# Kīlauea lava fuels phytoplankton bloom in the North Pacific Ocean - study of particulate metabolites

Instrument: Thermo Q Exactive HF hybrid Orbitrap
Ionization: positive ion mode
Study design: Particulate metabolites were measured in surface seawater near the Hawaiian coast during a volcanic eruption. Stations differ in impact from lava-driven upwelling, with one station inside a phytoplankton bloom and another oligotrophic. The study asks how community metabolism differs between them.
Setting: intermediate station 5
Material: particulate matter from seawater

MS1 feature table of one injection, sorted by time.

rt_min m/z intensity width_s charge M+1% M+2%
11.51 313.2737 7.9e4 3 - - -
11.51 415.2369 5.6e4 3 - - -
11.51 304.2999 3.4e4 3 - - -
11.51 246.6592 1.8e5 3 2 25 -
11.51 226.1459 1.1e5 3 - - -
11.51 202.0035 6.2e4 279 - - -
11.52 124.0412 9.8e4 1 - - -
11.52 218.1570 4.7e4 3 - - -
11.53 102.0917 9.6e4 3 - - -
11.53 131.0351 4.9e4 10 - - -
11.53 115.0591 3.3e4 31 - - -
11.54 111.5380 3.9e4 10 - - -
11.54 199.9881 4.3e5 2 - - -
11.54 466.4105 3.3e4 5 - - -
11.55 188.5635 1.6e5 9 - - -
11.55 449.3839 4.3e4 6 - - -
11.55 113.0171 3.6e4 22 - - -
11.55 122.5583 3.6e4 9 - - -
11.56 222.6053 5.5e4 5 - - -
11.57 199.9881 4.1e5 3 - - -
11.58 156.9907 1.2e5 10 - - -
11.58 124.0413 8.8e4 4 - - -
11.60 102.0917 9.8e4 2 - - -
11.60 123.0406 7.7e5 12 1 13 -
11.61 448.2907 3.5e4 4 - - -
11.62 102.0917 9.6e4 2 - - -
11.64 199.9880 4.0e5 5 1 5 -
11.65 324.3262 5.2e4 4 - - -
11.66 111.0206 3.8e5 5 - - -
11.66 102.0422 4.7e4 20 - - -
11.67 103.9559 2.1e5 10 - - -
11.67 211.9876 6.0e4 159 - - -
11.67 111.5220 3.8e4 9 - - -
11.67 102.0917 9.5e4 4 - - -
11.68 102.0258 4.2e4 9 - - -
11.71 256.2635 2.8e5 3 1 19 -
11.71 143.0605 2.8e5 365 - - -
11.72 102.0917 8.2e4 3 - - -
11.72 284.2949 4.3e4 3 - - -
11.72 123.0406 7.3e5 7 - - -
11.72 102.0427 4.1e4 15 - - -
11.73 199.9881 4.6e5 3 - - -
11.73 201.0110 5.4e4 271 - - -
11.73 111.5380 5.3e4 4 - - -
11.74 156.9907 1.1e5 3 - - -
11.75 222.6047 5.4e4 15 - - -
11.75 448.2908 4.2e4 2 - - -
11.76 109.5244 5.4e4 11 - - -
11.77 123.0406 6.9e5 2 - - -
11.77 476.2795 3.3e5 6 - - -
11.77 481.2348 6.2e4 7 - - -
11.77 442.2451 4.0e4 5 - - -
11.77 251.0468 6.6e4 3 - - -
11.78 507.4259 4.7e4 4 - - -
11.78 477.2820 8.7e4 5 - - -
11.78 524.4526 5.4e4 4 1 30 -
11.78 504.3107 5.3e4 7 - - -
11.79 459.2528 4.7e4 6 - - -
11.80 441.2422 1.9e5 6 - - -
11.80 102.0917 9.6e4 10 - - -
11.80 124.0414 9.5e4 5 - - -
11.82 131.0351 4.4e4 11 - - -
11.82 111.0206 4.6e5 9 - - -
11.82 199.9881 4.3e5 6 1 7 -
11.82 156.9907 1.2e5 5 - - -
11.82 141.9835 4.2e4 47 - - -
11.83 111.5380 4.3e4 6 - - -
11.86 131.5336 3.0e5 326 - - -
11.86 103.9559 2.3e5 10 - - -
11.86 102.0422 4.5e4 7 - - -
11.86 334.8718 3.6e4 63 - - -
11.86 144.9964 3.3e4 39 - - -
11.86 131.0350 3.3e4 2 - - -
11.87 111.0206 3.9e5 4 - - -
11.88 124.0414 1.1e5 9 - - -
11.88 358.3681 5.7e4 4 - - -
11.88 111.5222 3.9e4 9 - - -
11.88 131.0348 3.5e4 3 - - -
11.90 95.0496 1.0e5 20 - - -
11.91 325.8802 8.1e4 313 - - -
11.91 328.8371 5.8e4 237 - - -
11.91 420.3321 8.4e5 3 1 21 2
11.91 171.1380 3.4e5 3 1 10 -
11.91 403.3056 2.3e5 3 1 26 -
11.91 448.3635 4.4e4 4 - - -
11.91 409.3137 4.0e4 3 - - -
11.91 220.0789 3.5e4 4 - - -
11.92 188.5634 1.4e5 8 - - -
11.92 222.6067 4.8e4 5 - - -
11.92 209.0768 8.5e4 13 - - -
11.92 340.3211 8.5e4 4 1 30 -
11.92 102.0263 4.5e4 12 - - -
11.92 111.5378 3.9e4 2 - - -
11.92 122.5362 3.4e4 78 - - -
11.93 103.9559 2.1e5 1 - - -
11.93 95.0496 1.0e5 9 - - -
11.93 101.0795 5.5e4 15 - - -
11.94 282.2792 2.2e5 4 1 29 -
11.94 130.5218 1.1e5 258 - - -
11.96 167.5485 4.7e4 16 - - -
11.96 111.5380 3.5e4 9 - - -
11.96 123.0406 8.2e5 39 - - -
11.96 111.0206 3.8e5 7 - - -
11.96 122.5579 3.3e4 5 - - -
11.97 111.5219 3.9e4 4 - - -
11.97 95.0444 2.9e5 16 - - -
11.98 156.9907 1.2e5 4 - - -
11.99 215.9800 2.8e5 78 - - -
11.99 582.4942 3.9e4 5 - - -
11.99 565.4677 3.5e4 4 - - -
12.01 131.0351 4.0e4 4 - - -
12.02 124.0414 8.9e4 6 - - -
12.02 199.9881 4.1e5 10 - - -
12.02 197.0202 4.9e4 5 - - -
12.02 222.6073 3.7e4 3 - - -
12.04 188.5634 1.3e5 4 - - -
12.06 222.6053 5.5e4 26 - - -
12.07 144.9963 3.4e4 16 - - -
12.07 218.1571 4.0e4 17 - - -
12.08 111.0206 3.9e5 4 - - -
12.08 102.0265 3.6e4 3 - - -
12.08 188.5634 1.1e5 2 - - -
12.08 111.5220 3.6e4 9 - - -
12.09 156.9906 1.0e5 2 - - -
12.09 209.0768 5.7e4 15 - - -
12.12 188.5634 1.0e5 2 - - -
12.12 102.0425 4.4e4 13 - - -
12.12 240.1615 1.5e5 3 2 42 -
12.12 222.6068 4.6e4 6 - - -
12.12 131.0351 3.7e4 6 - - -
12.13 359.3157 2.6e5 3 1 23 -
12.13 260.6748 2.4e5 3 2 30 -
12.13 341.3051 1.2e5 3 1 19 -
12.13 443.2683 7.5e4 3 1 33 -
12.13 376.3423 4.3e4 3 - - -
12.13 486.2427 4.0e4 3 - - -
12.13 488.2397 3.8e4 2 - - -
12.13 381.2976 3.7e4 3 - - -
12.14 102.0917 9.5e4 24 - - -
12.14 102.0258 4.2e4 8 - - -
12.14 102.0425 4.3e4 12 - - -
12.15 144.9962 3.7e4 18 - - -
12.16 188.5635 1.2e5 3 - - -
12.16 124.0413 9.8e4 12 - - -
12.17 156.9907 1.2e5 10 - - -
12.18 111.0206 3.9e5 5 - - -
12.20 188.5634 9.1e4 2 - - -
12.20 131.0351 4.1e4 4 - - -
12.22 95.0444 3.0e5 295 - - -
12.22 95.0485 6.3e4 2 - - -
12.22 428.3374 5.9e4 3 - - -
12.23 103.9559 2.4e5 17 - - -
12.24 111.5380 4.2e4 3 - - -
12.25 199.9881 3.3e5 3 - - -
12.25 124.0414 9.3e4 3 - - -
12.26 172.9564 3.7e5 7 - - -
12.28 102.0263 4.3e4 3 - - -
12.28 111.5223 4.0e4 7 - - -
12.28 271.2745 8.1e5 3 1 15 -
12.31 111.0206 3.8e5 11 - - -
12.32 188.5634 9.6e4 5 - - -
12.33 131.0351 3.6e4 7 - - -
12.34 111.5380 3.5e4 5 - - -
12.35 102.0917 1.0e5 6 - - -
12.36 188.5633 8.9e4 2 - - -
12.37 131.0350 4.3e4 4 - - -
12.37 111.0206 3.8e5 4 - - -
12.37 197.0202 5.4e4 31 - - -
12.38 156.9906 9.9e4 6 - - -
12.38 304.6904 3.4e4 40 - - -
12.38 284.2948 2.9e5 3 1 17 -
12.39 124.0413 9.5e4 8 - - -
12.41 111.5379 3.5e4 3 - - -
12.41 103.9559 2.4e5 3 - - -
12.42 131.0350 3.5e4 2 - - -
12.43 222.6073 4.4e4 10 - - -
12.45 102.0917 9.5e4 3 - - -
12.45 102.0427 3.5e4 3 - - -
12.45 199.9880 3.3e5 2 - - -
12.48 188.5634 1.1e5 7 - - -
12.48 124.0418 7.6e4 2 - - -
12.49 102.0917 8.5e4 4 - - -
12.50 102.0416 4.0e4 2 - - -
12.50 102.0422 3.6e4 4 - - -
12.50 111.0206 4.1e5 5 - - -
12.50 199.9880 3.4e5 2 - - -
12.51 188.5634 1.0e5 4 - - -
12.51 131.0351 4.2e4 5 - - -
12.52 213.9830 8.3e5 484 - - -
12.52 200.0077 6.9e5 486 - - -
12.52 209.9873 2.2e5 442 - - -
12.53 172.9564 4.2e5 104 - - -
12.55 310.3106 3.8e4 4 - - -
12.56 102.0917 8.9e4 3 - - -
12.56 105.0451 1.0e5 165 - - -
12.56 218.1572 3.3e4 34 - - -
12.56 115.0603 3.3e4 9 - - -
12.57 123.0406 7.5e5 9 1 13 -
12.58 102.0917 8.1e4 1 - - -
12.58 113.0171 3.6e4 39 - - -
